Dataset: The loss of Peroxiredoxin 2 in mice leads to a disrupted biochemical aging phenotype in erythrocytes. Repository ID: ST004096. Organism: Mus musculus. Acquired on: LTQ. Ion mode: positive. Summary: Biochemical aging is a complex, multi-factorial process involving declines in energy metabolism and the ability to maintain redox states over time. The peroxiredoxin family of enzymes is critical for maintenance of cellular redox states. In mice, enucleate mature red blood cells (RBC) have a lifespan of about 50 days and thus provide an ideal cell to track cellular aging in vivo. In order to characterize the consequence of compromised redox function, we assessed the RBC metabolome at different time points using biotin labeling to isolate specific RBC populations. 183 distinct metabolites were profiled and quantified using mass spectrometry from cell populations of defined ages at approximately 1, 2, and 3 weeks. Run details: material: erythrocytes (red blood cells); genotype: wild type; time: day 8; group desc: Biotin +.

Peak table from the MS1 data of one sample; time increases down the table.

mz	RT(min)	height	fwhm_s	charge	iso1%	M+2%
354.3	3.56	1.4e4	4	-	-	-
432.1	3.56	1.3e4	3	-	-	-
544.4	3.56	1.2e4	3	-	-	-
277.1	3.56	1.1e4	7	-	-	-
421.3	3.56	9.9e3	3	-	-	-
592.5	3.56	9.4e3	3	-	-	-
473.9	3.56	8.3e3	2	-	-	-
588.9	3.56	8.1e3	4	-	-	-
442.9	3.56	8.0e3	2	-	-	-
608.9	3.56	7.0e3	3	-	-	-
610.8	3.57	6.7e4	2	-	-	-
464.0	3.57	6.3e4	4	1	24	14
417.2	3.57	6.1e4	3	-	-	-
448.0	3.57	4.7e4	3	-	-	-
415.2	3.57	4.4e4	2	-	-	-
594.0	3.57	2.6e4	2	-	-	-
431.1	3.57	2.5e4	2	-	-	-
394.4	3.57	2.3e4	3	-	-	-
296.1	3.57	2.1e4	4	-	-	-
758.8	3.57	1.7e4	2	-	-	-
412.7	3.57	1.6e4	4	-	-	-
456.1	3.57	1.5e4	3	-	-	-
420.2	3.57	1.5e4	4	-	-	-
399.3	3.57	1.4e4	3	-	-	-
564.1	3.57	1.3e4	3	-	-	-
602.0	3.57	1.3e4	3	-	-	-
422.0	3.57	1.3e4	4	-	-	-
462.0	3.57	1.0e4	3	-	-	-
647.7	3.57	9.5e3	3	-	-	-
406.0	3.57	7.0e3	4	-	-	-
134.2	3.57	5.5e4	4	-	-	-
313.0	3.57	3.1e4	11	-	-	-
314.2	3.57	3.1e4	2	-	-	-
609.9	3.57	2.1e4	4	-	-	-
593.0	3.57	1.9e4	2	-	-	-
449.8	3.57	1.5e4	3	-	-	-
267.1	3.57	1.5e4	3	-	-	-
450.8	3.57	1.5e4	2	-	-	-
327.1	3.57	1.4e4	2	-	-	-
591.8	3.57	1.1e4	4	-	-	-
442.2	3.57	1.0e4	4	-	-	-
288.3	3.57	1.0e4	2	-	-	-
341.0	3.57	1.0e4	4	-	-	-
518.7	3.57	9.6e3	5	-	-	-
574.7	3.57	8.5e3	2	-	-	-
375.1	3.57	8.2e3	6	-	-	-
616.1	3.57	7.9e3	3	-	-	-
439.0	3.57	7.8e3	4	-	-	-
353.1	3.57	7.6e3	2	-	-	-
329.9	3.58	3.9e4	16	1	27	28
357.2	3.58	3.7e4	2	-	-	-
311.9	3.58	2.2e4	5	-	-	-
696.3	3.58	2.0e4	2	-	-	-
289.1	3.58	1.7e4	7	-	-	-
307.0	3.58	1.3e4	3	-	-	-
398.2	3.58	8.7e3	4	-	-	-
305.2	3.58	8.6e3	4	-	-	-
408.1	3.58	7.4e3	2	-	-	-
455.5	3.58	7.2e3	3	-	-	-
283.0	3.59	1.8e4	6	-	-	-
310.0	3.59	1.4e4	6	-	-	-
311.1	3.59	1.3e4	10	-	-	-
332.9	3.59	1.1e4	5	-	-	-
409.9	3.59	9.2e3	3	-	-	-
356.3	3.59	7.7e3	3	-	-	-
340.1	3.59	7.5e3	5	-	-	-
411.3	3.59	2.2e4	2	-	-	-
364.3	3.59	1.9e4	2	-	-	-
119.1	3.60	1.7e4	20	-	-	-
494.2	3.60	7.7e3	5	-	-	-
326.3	3.61	1.3e4	5	-	-	-
322.2	3.61	1.4e4	2	-	-	-
344.2	3.61	1.3e4	2	-	-	-
328.6	3.61	1.3e4	4	-	-	-
342.4	3.61	7.6e3	4	-	-	-
343.2	3.62	2.2e4	2	-	-	-
327.3	3.64	1.0e4	5	-	-	-
371.3	3.64	7.4e3	5	-	-	-
263.0	3.64	1.6e4	2	-	-	-
464.0	3.65	4.7e4	2	1	22	12
379.2	3.65	4.2e4	2	1	26	-
378.0	3.65	1.6e4	2	-	-	-
740.4	3.65	8.1e3	2	1	35	14
386.2	3.65	1.6e4	2	-	-	-
463.3	3.65	9.4e3	2	-	-	-
145.1	3.66	2.6e4	3	-	-	-
162.1	3.67	2.3e4	18	-	-	-
122.2	3.67	8.8e3	10	-	-	-
294.1	3.67	8.7e3	6	-	-	-
410.9	3.68	1.6e4	9	-	-	-
273.1	3.68	1.9e4	15	-	-	-
389.8	3.68	7.1e3	5	-	-	-
383.5	3.68	7.1e3	4	-	-	-
144.2	3.69	1.3e4	42	-	-	-
319.0	3.71	2.3e4	2	-	-	-
320.1	3.71	9.9e3	4	-	-	-
784.4	3.71	7.3e3	2	1	40	-
401.3	3.71	5.2e4	2	1	19	18
393.0	3.71	8.9e3	5	-	-	-
378.1	3.71	8.6e3	3	-	-	-
373.1	3.71	6.9e3	5	-	-	-
176.1	3.72	2.8e4	38	-	-	-
408.4	3.72	2.5e4	2	-	-	-
275.0	3.73	8.3e3	4	-	-	-
411.7	3.73	2.2e4	15	-	-	-
328.5	3.74	9.1e3	4	-	-	-
160.2	3.75	2.7e4	23	-	-	-
357.1	3.75	8.9e3	5	-	-	-
362.7	3.75	6.9e3	3	-	-	-
143.2	3.76	3.0e4	9	-	-	-
359.1	3.76	9.2e3	6	-	-	-
387.8	3.76	8.5e3	7	-	-	-
240.0	3.76	3.6e4	3	-	-	-
121.2	3.76	2.1e4	16	-	-	-
116.2	3.76	1.4e4	73	-	-	-
414.3	3.76	1.1e4	2	-	-	-
412.3	3.76	1.0e4	3	-	-	-
345.2	3.76	7.5e3	9	-	-	-
321.2	3.77	4.0e4	2	1	25	-
423.3	3.77	3.9e4	2	1	16	-
315.3	3.77	3.1e4	2	-	-	-
410.2	3.77	1.1e4	11	-	-	-
326.4	3.77	9.9e3	6	-	-	-
426.0	3.77	9.7e3	6	-	-	-
414.9	3.77	8.7e3	2	-	-	-
167.0	3.78	6.1e4	97	-	-	-
430.2	3.78	1.8e4	2	1	42	-
431.0	3.78	1.1e4	2	-	-	-
411.1	3.78	2.6e4	3	-	-	-
101.2	3.79	6.7e4	3	-	-	-
163.1	3.79	4.6e4	4	-	-	-
133.1	3.79	2.4e4	75	-	-	-
243.2	3.80	1.1e4	4	-	-	-
125.2	3.80	1.1e4	35	-	-	-
344.0	3.80	8.2e3	4	-	-	-
378.0	3.80	3.5e4	2	-	-	-
377.1	3.80	3.5e4	2	-	-	-
379.1	3.80	1.7e4	2	1	29	-
383.3	3.80	1.6e4	2	-	-	-
376.1	3.80	1.2e4	4	-	-	-
360.1	3.80	1.2e4	2	-	-	-
439.2	3.80	9.5e3	5	-	-	-
361.2	3.80	8.9e3	2	-	-	-
362.2	3.80	7.6e3	2	-	-	-
405.4	3.80	7.2e3	5	-	-	-
341.1	3.80	7.0e3	14	-	-	-
254.0	3.81	4.0e4	2	-	-	-
319.0	3.81	1.5e4	3	-	-	-
382.1	3.81	1.1e4	2	-	-	-
375.4	3.81	1.1e4	2	-	-	-
384.2	3.81	8.9e3	3	-	-	-
328.1	3.81	8.6e3	15	-	-	-
366.2	3.81	8.4e3	3	-	-	-
445.3	3.82	3.2e4	1	1	28	-
259.1	3.82	1.4e4	4	-	-	-
314.9	3.82	7.0e3	6	-	-	-
164.1	3.83	5.2e4	74	-	-	-
452.3	3.83	1.9e4	2	-	-	-
444.4	3.83	1.1e4	3	-	-	-
123.1	3.84	3.5e4	145	-	-	-
432.1	3.84	9.3e3	2	-	-	-
445.9	3.84	9.0e3	2	-	-	-
398.2	3.84	7.7e3	2	-	-	-
443.8	3.84	7.3e3	2	-	-	-
394.4	3.84	4.2e4	11	-	-	-
260.0	3.84	1.4e4	25	-	-	-
458.1	3.85	1.1e4	2	-	-	-
406.2	3.85	6.9e3	3	-	-	-
719.0	3.86	2.4e4	2	1	27	-
276.0	3.86	9.0e3	12	-	-	-
467.4	3.87	2.9e4	2	-	-	-
410.8	3.87	1.4e4	4	-	-	-
475.1	3.88	1.0e4	3	-	-	-
474.3	3.88	1.7e4	3	-	-	-
272.1	3.88	1.4e4	32	-	-	-
318.3	3.88	9.4e3	5	-	-	-
329.2	3.89	1.9e4	5	-	-	-
319.0	3.89	1.1e4	3	-	-	-
435.4	3.89	7.2e3	3	-	-	-
436.1	3.90	1.1e4	3	-	-	-
370.1	3.90	8.2e3	3	-	-	-
408.7	3.90	7.6e3	3	-	-	-
489.4	3.92	3.9e4	2	1	19	16
211.0	3.92	3.8e4	3	-	-	-
189.1	3.92	3.6e4	3	-	-	-
242.1	3.92	2.5e4	3	-	-	-
264.1	3.92	1.2e4	8	-	-	-
346.1	3.92	9.2e3	9	-	-	-
409.8	3.92	8.4e3	3	-	-	-
542.2	3.92	7.8e3	3	-	-	-
496.3	3.93	1.8e4	2	-	-	-
305.1	3.93	1.3e4	4	-	-	-
496.9	3.93	7.3e3	3	-	-	-
244.1	3.93	2.4e4	3	-	-	-
453.9	3.93	1.0e4	7	-	-	-
326.3	3.94	2.2e4	3	-	-	-
322.0	3.94	1.6e4	2	-	-	-
327.1	3.94	1.5e4	7	-	-	-
403.4	3.94	7.7e3	5	-	-	-
348.1	3.94	7.2e3	3	-	-	-
319.0	3.95	6.6e4	2	-	-	-
320.0	3.95	3.8e4	2	-	-	-
302.1	3.95	3.4e4	2	-	-	-
325.3	3.95	3.1e4	3	-	-	-
301.1	3.95	2.6e4	2	-	-	-
321.0	3.95	2.4e4	3	-	-	-
303.1	3.95	1.8e4	3	-	-	-
318.0	3.95	1.4e4	3	-	-	-
434.1	3.95	1.2e4	3	-	-	-
406.2	3.95	9.8e3	4	-	-	-
388.2	3.95	9.0e3	17	-	-	-
227.1	3.95	3.4e4	6	-	-	-
390.5	3.95	1.4e4	3	-	-	-
407.4	3.95	1.1e4	31	-	-	-
340.2	3.95	7.6e3	6	-	-	-
172.3	3.96	5.4e4	17	-	-	-
411.5	3.96	2.5e4	15	-	-	-
190.1	3.97	6.5e4	4	-	-	-
221.9	3.97	3.9e4	4	-	-	-
411.9	3.97	1.7e4	6	-	-	-
366.2	3.97	7.0e3	5	-	-	-
471.0	3.98	5.0e4	2	1	25	-
218.0	3.98	4.8e4	7	-	-	-
518.3	3.98	1.5e4	2	-	-	-
247.1	3.98	1.6e4	9	-	-	-
377.1	3.98	7.6e3	2	-	-	-
333.1	4.00	1.1e4	4	-	-	-
333.9	4.00	9.3e3	4	-	-	-
148.3	4.00	3.3e4	71	-	-	-
533.2	4.00	2.9e4	2	1	54	-
230.1	4.00	2.8e4	3	-	-	-
536.0	4.00	1.0e4	3	-	-	-
345.2	4.00	9.7e3	9	-	-	-
113.2	4.00	9.4e3	12	-	-	-
294.1	4.00	9.3e3	5	-	-	-
350.2	4.00	6.9e3	11	-	-	-
540.4	4.01	1.4e4	2	1	30	-
261.1	4.02	1.0e4	16	-	-	-
410.2	4.03	1.3e4	3	-	-	-
337.1	4.03	8.6e3	7	-	-	-
556.1	4.04	1.7e4	2	-	-	-
408.7	4.04	9.6e3	5	-	-	-
359.2	4.05	3.0e4	2	1	31	-
555.3	4.05	2.3e4	2	-	-	-
361.1	4.05	1.4e4	3	-	-	-
483.9	4.05	1.0e4	2	1	29	-
367.3	4.05	7.1e3	7	-	-	-
562.1	4.06	1.3e4	2	-	-	-
419.8	4.06	8.6e3	4	-	-	-
412.5	4.06	7.1e3	6	-	-	-
650.2	4.06	1.0e4	2	-	-	-
254.1	4.07	3.2e4	3	-	-	-
269.1	4.07	1.6e4	9	-	-	-
406.0	4.07	8.0e3	4	-	-	-
409.6	4.07	7.8e3	6	-	-	-
268.1	4.08	2.3e4	3	-	-	-
413.3	4.08	1.0e4	7	-	-	-
321.3	4.08	8.3e3	4	-	-	-
323.4	4.08	2.2e4	5	-	-	-
577.3	4.08	1.8e4	2	-	-	-
578.2	4.08	1.2e4	2	-	-	-
390.4	4.08	9.8e3	7	-	-	-
499.1	4.08	9.1e3	2	-	-	-
478.1	4.08	6.9e3	3	-	-	-
340.2	4.09	7.3e3	11	-	-	-
408.4	4.10	9.3e3	3	-	-	-
356.1	4.11	4.1e4	2	1	32	24
155.1	4.11	3.3e4	53	-	-	-
118.2	4.11	1.6e4	74	-	-	-
336.2	4.11	1.0e4	9	-	-	-
592.5	4.11	7.7e3	2	-	-	-
599.3	4.12	1.8e4	2	-	-	-
414.3	4.12	1.0e4	3	-	-	-
607.4	4.12	8.4e3	2	-	-	-
502.0	4.13	8.3e3	3	-	-	-
270.1	4.13	2.3e4	2	-	-	-
295.2	4.13	1.8e4	48	-	-	-
409.2	4.13	9.3e3	7	-	-	-
609.6	4.13	7.2e3	2	-	-	-
458.3	4.14	7.1e3	3	-	-	-
368.2	4.15	1.4e4	4	-	-	-
628.6	4.15	1.1e4	3	-	-	-
140.2	4.16	1.1e4	20	-	-	-
387.4	4.16	9.5e3	3	-	-	-
321.9	4.16	9.0e3	14	-	-	-
946.3	4.16	2.2e4	5	-	-	-
342.1	4.16	2.2e4	2	-	-	-
343.2	4.16	9.8e3	4	-	-	-
331.1	4.17	2.3e4	5	-	-	-
309.1	4.17	1.4e4	7	-	-	-
282.1	4.17	1.2e4	3	-	-	-
404.3	4.17	1.1e4	3	-	-	-
255.0	4.18	3.9e4	2	-	-	-
253.2	4.18	3.0e4	2	-	-	-
226.1	4.18	2.8e4	2	-	-	-
405.4	4.18	2.2e4	2	1	44	-
643.3	4.18	1.5e4	2	-	-	-
194.3	4.19	6.4e4	3	-	-	-
326.2	4.19	1.5e4	6	-	-	-
252.2	4.19	1.4e4	2	-	-	-
364.2	4.19	7.5e3	3	-	-	-
366.0	4.19	7.4e3	3	-	-	-
390.1	4.19	4.2e4	2	-	-	-
389.3	4.19	2.0e4	3	-	-	-
315.2	4.19	1.6e4	2	-	-	-
339.1	4.19	1.1e4	2	-	-	-
362.0	4.19	9.6e3	5	-	-	-
319.5	4.20	9.7e3	3	-	-	-
502.1	4.20	8.5e3	3	-	-	-
445.2	4.20	8.2e3	6	-	-	-
673.0	4.21	1.9e4	2	-	-	-
139.1	4.21	1.8e4	57	-	-	-
540.4	4.21	1.1e4	3	1	42	-
345.5	4.21	1.1e4	6	-	-	-
518.7	4.21	1.0e4	2	-	-	-
361.3	4.21	1.0e4	5	-	-	-
446.1	4.21	1.0e4	9	-	-	-
447.7	4.21	8.6e3	2	-	-	-
668.9	4.21	7.5e3	1	-	-	-
535.9	4.21	7.4e3	2	-	-	-
592.1	4.21	6.5e4	2	-	-	-
593.0	4.21	5.4e4	2	1	46	-
372.9	4.21	3.0e4	2	1	21	-
590.2	4.21	1.9e4	2	-	-	-
671.2	4.21	1.7e4	4	1	69	-
249.1	4.21	1.5e4	29	-	-	-
475.7	4.21	1.2e4	1	-	-	-
375.0	4.21	1.2e4	3	-	-	-
666.8	4.21	1.1e4	1	-	-	-
629.5	4.21	9.2e3	2	-	-	-
667.9	4.21	8.1e3	3	-	-	-
617.4	4.21	7.5e3	2	-	-	-
590.8	4.22	4.7e4	2	-	-	-
411.9	4.22	2.2e4	12	-	-	-
650.3	4.22	2.0e4	2	-	-	-
463.3	4.22	1.4e4	2	-	-	-
555.2	4.22	1.1e4	2	-	-	-
658.4	4.22	1.0e4	3	-	-	-
393.1	4.22	9.1e3	10	-	-	-
678.1	4.22	8.3e3	4	1	63	-
403.0	4.22	7.9e3	6	-	-	-
113.5	4.22	7.7e3	3	-	-	-
360.4	4.22	7.3e3	3	-	-	-
464.2	4.23	1.2e4	3	-	-	-
433.1	4.23	9.7e3	3	-	-	-
358.2	4.23	9.4e3	4	-	-	-
410.2	4.24	1.3e4	7	-	-	-
687.3	4.24	1.1e4	2	-	-	-
415.5	4.24	7.5e3	3	-	-	-
341.3	4.25	7.1e3	6	-	-	-
479.0	4.26	1.4e4	2	-	-	-
264.1	4.26	1.2e4	34	-	-	-
666.3	4.27	1.9e4	2	1	38	-
483.9	4.27	7.1e3	4	-	-	-
174.2	4.28	4.4e4	36	-	-	-
394.4	4.28	4.2e4	8	-	-	-
355.2	4.28	1.9e4	3	-	-	-
322.3	4.28	1.1e4	5	-	-	-
356.1	4.28	1.0e4	2	-	-	-
521.1	4.28	9.0e3	3	-	-	-
377.1	4.28	7.0e3	3	-	-	-
157.2	4.28	3.9e4	38	-	-	-
390.1	4.28	2.9e4	3	-	-	-
389.3	4.28	1.9e4	2	-	-	-
294.1	4.28	1.8e4	6	-	-	-
664.3	4.28	8.7e3	2	-	-	-
476.0	4.28	7.7e3	4	-	-	-
349.1	4.28	7.2e3	7	-	-	-
489.2	4.28	7.0e3	5	-	-	-
450.1	4.29	1.3e4	5	-	-	-
372.2	4.29	1.2e4	4	-	-	-
493.8	4.29	1.0e4	2	-	-	-
302.2	4.30	2.2e4	3	-	-	-
190.1	4.31	3.5e4	10	-	-	-
410.9	4.31	1.8e4	4	-	-	-
376.0	4.31	1.6e4	2	-	-	-
375.2	4.31	1.0e4	5	-	-	-
508.0	4.31	1.0e4	4	-	-	-
412.4	4.31	9.9e3	7	-	-	-
511.7	4.31	6.9e3	3	-	-	-
416.1	4.32	1.0e4	2	-	-	-
449.2	4.32	7.7e3	5	-	-	-
423.2	4.33	1.1e4	2	1	34	-
347.2	4.33	9.4e3	9	-	-	-
411.5	4.33	2.8e4	10	-	-	-
523.1	4.33	1.3e4	2	-	-	-
410.2	4.33	1.3e4	3	-	-	-
422.1	4.33	9.8e3	3	-	-	-
524.0	4.33	8.3e3	3	-	-	-
406.1	4.33	7.1e3	11	-	-	-
361.9	4.35	1.9e4	3	-	-	-
413.1	4.35	1.5e4	7	-	-	-
117.2	4.35	1.4e4	21	-	-	-
537.9	4.35	1.3e4	4	-	-	-
363.0	4.35	1.0e4	3	-	-	-
374.1	4.35	8.2e3	2	-	-	-
334.1	4.35	8.2e3	5	-	-	-
342.4	4.35	7.5e3	6	-	-	-
100.2	4.36	2.8e4	77	-	-	-
542.5	4.36	1.1e4	2	-	-	-
